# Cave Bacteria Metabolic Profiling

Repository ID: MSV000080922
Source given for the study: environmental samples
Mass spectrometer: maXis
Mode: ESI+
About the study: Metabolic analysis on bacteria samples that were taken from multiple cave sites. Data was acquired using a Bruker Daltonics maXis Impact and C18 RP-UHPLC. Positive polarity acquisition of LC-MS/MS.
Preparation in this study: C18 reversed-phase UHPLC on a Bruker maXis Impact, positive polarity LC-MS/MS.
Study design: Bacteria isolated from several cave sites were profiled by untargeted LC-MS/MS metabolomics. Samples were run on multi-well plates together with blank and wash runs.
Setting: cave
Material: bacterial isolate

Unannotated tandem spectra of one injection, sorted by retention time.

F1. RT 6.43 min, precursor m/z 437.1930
strong (>30%): 437.1912
medium (5-30%): 84.0444 88.0397 155.1173 199.2267 211.1426 231.1389 246.0904 254.1694 270.1535 286.1137 300.1700 306.6740 430.1640

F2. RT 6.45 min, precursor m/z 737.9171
strong (>30%): 101.0724 201.1233 212.1633 213.1612 229.1182 243.1300 331.1380 343.2023 541.3279 646.3776 647.3812 729.4178
medium (5-30%): 304.1812 685.8917

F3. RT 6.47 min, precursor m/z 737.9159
strong (>30%): 101.0715 159.0926 184.1689 198.1482 212.1645 213.1629 229.1174 243.1341 442.2657 618.3057 646.3780 647.3773 685.3889 737.9217

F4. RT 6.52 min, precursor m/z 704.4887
strong (>30%): 704.4922
medium (5-30%): 84.0809 116.0677 130.0894 186.1634 231.1685 273.2497 519.2731 536.3504 558.8601 574.3674 579.3866 644.0183 693.4161

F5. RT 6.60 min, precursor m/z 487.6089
strong (>30%): 101.0737 106.0482 127.0916 130.0638 159.0975 169.1290 183.0817 185.1733 198.1500 212.1625 248.0869 313.2721 461.7503 471.2572

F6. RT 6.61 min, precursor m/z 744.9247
strong (>30%): 159.0915 184.1682 185.1623 212.1629 213.1600 243.1330 342.2034 660.3901 744.9258
medium (5-30%): 101.0730 229.1173 308.1437 343.1959 735.9247

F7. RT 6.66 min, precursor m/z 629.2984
strong (>30%): 130.0654
medium (5-30%): 131.0659 133.0991 140.0338 173.1319 189.1627 196.0975 229.1936 234.1134 247.2015 272.1624 363.1756 366.2410 384.2545

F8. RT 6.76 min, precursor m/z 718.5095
strong (>30%): 718.5064
medium (5-30%): 129.1060 130.0678 159.0943 188.1021 212.1646 313.2369 342.2043 447.7668 472.0152 484.2896 501.7891 625.5126 678.3662

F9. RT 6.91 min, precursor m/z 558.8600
strong (>30%): 129.1031 130.0640 136.0755 159.0924 170.0570 198.2233 264.1355 500.8018 550.8468
medium (5-30%): 132.0760 137.0800 213.1549 536.3552 544.8607

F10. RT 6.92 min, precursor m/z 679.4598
strong (>30%): 679.4603
medium (5-30%): 106.0511 117.0744 336.2567 343.2167 365.1301 366.1355 455.1733 540.1912
weak (<5%): 81.0664 147.1228 187.1167 321.2475 366.1941

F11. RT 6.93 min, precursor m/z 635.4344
strong (>30%): 633.4557 635.4317
medium (5-30%): 365.1391
weak (<5%): 86.0978 132.0672 326.7251 336.2490 339.1904 339.2676 346.1524 419.1173 450.2058 457.3278 488.7928

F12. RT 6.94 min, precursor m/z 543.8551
strong (>30%): 120.0788 129.1044 133.0850 159.0912 170.0569 184.2038 216.1352 233.1622 248.1337 258.1593 471.8127 485.8134 521.8531 543.8530
